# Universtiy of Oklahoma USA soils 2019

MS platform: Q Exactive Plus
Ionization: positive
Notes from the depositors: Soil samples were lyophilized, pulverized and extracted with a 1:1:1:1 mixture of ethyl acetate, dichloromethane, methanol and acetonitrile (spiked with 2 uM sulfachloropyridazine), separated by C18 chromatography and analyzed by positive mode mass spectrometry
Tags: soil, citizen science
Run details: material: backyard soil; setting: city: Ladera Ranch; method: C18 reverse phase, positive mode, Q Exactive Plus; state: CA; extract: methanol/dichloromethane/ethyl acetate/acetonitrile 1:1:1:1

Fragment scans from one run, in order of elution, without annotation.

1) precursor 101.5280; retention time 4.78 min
peakList <- data.frame(mz = c(56.9655, 70.0131, 79.0183, 88.0235),
  intensity = c(9999, 1927, 5400, 1628))

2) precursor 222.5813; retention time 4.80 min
peakList <- data.frame(mz = c(54.0345, 56.9655, 70.9809, 84.9965, 97.9916, 103.0069, 107.9758, 121.0173, 125.9862, 140.0016, 158.0124, 158.9699, 163.0176, 170.0122, 171.9918, 174.9846, 176.9804, 181.0281, 181.9858, 182.0111, 184.0281, 188.0229, 194.9912, 199.9964, 200.0224, 202.0386, 206.0337),
  intensity = c(846, 2107, 206, 384, 320, 1144, 213, 497, 322, 259, 264, 629, 493, 521, 290, 399, 9999, 236, 868, 237, 748, 1366, 1333, 7817, 226, 1550, 230))

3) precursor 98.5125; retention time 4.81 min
peakList <- data.frame(mz = c(56.9655),
  intensity = c(9999))

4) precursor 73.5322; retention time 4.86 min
peakList <- data.frame(mz = c(50.1985, 55.0549, 56.0502, 57.0342, 60.9652, 62.9244, 70.8331, 70.8364),
  intensity = c(666, 942, 9999, 3213, 682, 757, 1027, 1128))

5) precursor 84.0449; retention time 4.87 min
peakList <- data.frame(mz = c(56.0502, 60.9585, 84.0448),
  intensity = c(2086, 65, 9999))

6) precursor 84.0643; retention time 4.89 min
peakList <- data.frame(mz = c(56.0502, 69.0577),
  intensity = c(9999, 274))

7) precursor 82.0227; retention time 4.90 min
peakList <- data.frame(mz = c(56.9655, 58.5052, 60.6081, 67.5104, 71.3115, 78.6351, 79.0184),
  intensity = c(9999, 480, 247, 1522, 581, 260, 316))

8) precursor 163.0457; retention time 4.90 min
peakList <- data.frame(mz = c(76.9285, 80.9456, 84.9601, 98.9559, 105.0338, 116.9663, 122.0191, 138.0340, 139.9820, 140.0297, 163.0456),
  intensity = c(304, 780, 604, 317, 321, 1398, 688, 796, 2479, 9999, 5488))

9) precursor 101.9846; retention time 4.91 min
peakList <- data.frame(mz = c(56.9655, 70.0131, 79.0184, 88.0236),
  intensity = c(9999, 1278, 4834, 2656))

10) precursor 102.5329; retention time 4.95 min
peakList <- data.frame(mz = c(56.9655, 70.0131, 79.0183, 88.0234),
  intensity = c(9999, 1242, 4419, 1774))

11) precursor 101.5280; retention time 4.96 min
peakList <- data.frame(mz = c(56.9655, 70.0131, 79.0183, 88.0235),
  intensity = c(9999, 1764, 5278, 1579))

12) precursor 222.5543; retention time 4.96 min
peakList <- data.frame(mz = c(56.9654, 82.9953, 97.9917, 116.0020, 122.0092, 123.0169, 158.9696, 171.9918, 174.9848, 176.9804, 181.9857, 194.9910, 199.9964),
  intensity = c(1629, 269, 418, 206, 341, 246, 671, 250, 463, 9999, 795, 1372, 7914))

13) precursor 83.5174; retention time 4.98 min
peakList <- data.frame(mz = c(55.0551, 56.0502, 57.0564),
  intensity = c(2000, 9999, 1755))

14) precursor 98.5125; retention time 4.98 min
peakList <- data.frame(mz = c(56.9655, 70.0657),
  intensity = c(9999, 243))

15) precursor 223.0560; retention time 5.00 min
peakList <- data.frame(mz = c(56.9655, 82.9955, 97.9917, 113.0040, 122.0093, 158.9696, 171.9917, 174.9849, 176.9805, 181.9858, 194.9912, 199.9965),
  intensity = c(1327, 286, 456, 226, 248, 612, 242, 401, 9999, 857, 1383, 7260))

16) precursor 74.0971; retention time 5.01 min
peakList <- data.frame(mz = c(56.0502, 57.0342, 57.0705, 74.0970),
  intensity = c(2080, 793, 296, 9999))

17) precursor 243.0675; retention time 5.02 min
peakList <- data.frame(mz = c(56.9655, 70.9521, 74.9758, 82.9954, 85.0111, 86.0063, 97.9915, 107.0041, 110.0059, 112.0215, 113.0038, 114.0118, 114.0373, 116.0019, 116.0095, 122.0092, 123.0169, 128.9997, 138.0017, 138.0253, 141.9635, 159.9738, 166.0316, 167.9787, 171.9914, 175.0355, 183.0122, 184.0427, 185.9892, 188.0255, 190.0022, 195.0076, 197.0310, 211.0459, 212.0739, 240.0002),
  intensity = c(9999, 404, 404, 2561, 1394, 1016, 4812, 720, 1662, 1031, 1410, 1616, 1220, 2032, 1168, 3259, 1191, 789, 920, 612, 954, 1075, 773, 739, 2103, 945, 857, 716, 992, 351, 1070, 364, 1666, 2495, 1673, 357))

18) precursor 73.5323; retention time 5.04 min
peakList <- data.frame(mz = c(55.0551, 55.7716, 56.0502, 57.0342, 57.0706, 67.2287, 70.5016, 70.5052),
  intensity = c(3496, 634, 9999, 3281, 727, 669, 3098, 773))

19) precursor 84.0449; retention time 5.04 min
peakList <- data.frame(mz = c(56.0502, 67.0549, 84.0449),
  intensity = c(2127, 52, 9999))

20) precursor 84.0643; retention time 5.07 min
peakList <- data.frame(mz = c(56.0502, 57.0705, 73.9983),
  intensity = c(9999, 263, 221))

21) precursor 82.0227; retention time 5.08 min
peakList <- data.frame(mz = c(56.9655, 58.5052, 67.5104, 71.3134, 76.5158, 79.0182),
  intensity = c(9999, 539, 1435, 472, 387, 635))

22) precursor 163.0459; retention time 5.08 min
peakList <- data.frame(mz = c(80.9455, 84.9601, 105.0338, 116.9665, 122.0192, 138.0340, 139.9821, 140.0298, 163.0458),
  intensity = c(667, 444, 491, 1174, 784, 699, 2315, 9999, 5961))

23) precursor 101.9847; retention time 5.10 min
peakList <- data.frame(mz = c(56.9655, 70.0131, 79.0184, 88.0235),
  intensity = c(9999, 1503, 5014, 2351))

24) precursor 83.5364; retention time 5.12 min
peakList <- data.frame(mz = c(56.0502, 71.2817, 77.7134),
  intensity = c(9999, 3565, 1753))

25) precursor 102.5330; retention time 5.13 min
peakList <- data.frame(mz = c(56.9655, 70.0130, 79.0184, 88.0235),
  intensity = c(9999, 1357, 3984, 1863))

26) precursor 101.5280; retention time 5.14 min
peakList <- data.frame(mz = c(56.9655, 70.0131, 79.0183, 88.0236),
  intensity = c(9999, 1721, 5165, 1467))

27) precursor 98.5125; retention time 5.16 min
peakList <- data.frame(mz = c(56.9655, 70.0656),
  intensity = c(9999, 240))

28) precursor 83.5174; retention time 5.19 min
peakList <- data.frame(mz = c(56.0502, 70.7505, 73.0833),
  intensity = c(4288, 9999, 1955))

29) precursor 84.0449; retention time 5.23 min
peakList <- data.frame(mz = c(56.0502, 84.0448),
  intensity = c(2023, 9999))

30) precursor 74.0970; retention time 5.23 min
peakList <- data.frame(mz = c(56.0502, 57.0342, 57.0707, 74.0970),
  intensity = c(2832, 918, 271, 9999))

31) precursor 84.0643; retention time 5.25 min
peakList <- data.frame(mz = c(51.9175, 56.0502),
  intensity = c(245, 9999))

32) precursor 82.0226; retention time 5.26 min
peakList <- data.frame(mz = c(56.9655, 67.5104, 68.1426, 71.3118, 76.5157, 79.0187),
  intensity = c(9999, 2098, 336, 753, 372, 345))

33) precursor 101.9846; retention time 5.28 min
peakList <- data.frame(mz = c(56.9655, 70.0132, 79.0184, 88.0236),
  intensity = c(9999, 1226, 4636, 2309))

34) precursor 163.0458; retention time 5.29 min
peakList <- data.frame(mz = c(80.9457, 84.9601, 105.0338, 116.9665, 122.0194, 138.0341, 139.9822, 140.0297, 163.0457),
  intensity = c(522, 601, 384, 1132, 615, 605, 2106, 9999, 6005))

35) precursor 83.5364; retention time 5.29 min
peakList <- data.frame(mz = c(54.2815, 54.7585, 56.0503, 70.5241, 71.5858, 72.9057),
  intensity = c(4890, 5617, 9999, 5825, 7693, 5855))

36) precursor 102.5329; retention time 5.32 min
peakList <- data.frame(mz = c(56.9655, 70.0131, 70.9975, 79.0184, 88.0235),
  intensity = c(9999, 1478, 272, 3623, 2179))

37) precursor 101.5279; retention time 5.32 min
peakList <- data.frame(mz = c(56.9655, 59.0610, 70.0131, 79.0184, 88.0235),
  intensity = c(9999, 209, 1822, 5205, 1593))

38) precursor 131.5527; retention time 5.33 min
peakList <- data.frame(mz = c(69.0705, 78.9975, 80.9931, 86.0968, 97.0079, 99.0036, 104.0089, 122.0193),
  intensity = c(424, 595, 430, 6904, 1101, 4763, 291, 9999))

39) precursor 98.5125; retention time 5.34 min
peakList <- data.frame(mz = c(56.9655, 70.0657),
  intensity = c(9999, 327))

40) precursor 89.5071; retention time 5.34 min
peakList <- data.frame(mz = c(61.0291, 70.0658, 72.0451, 72.0813),
  intensity = c(2021, 457, 1540, 9999))
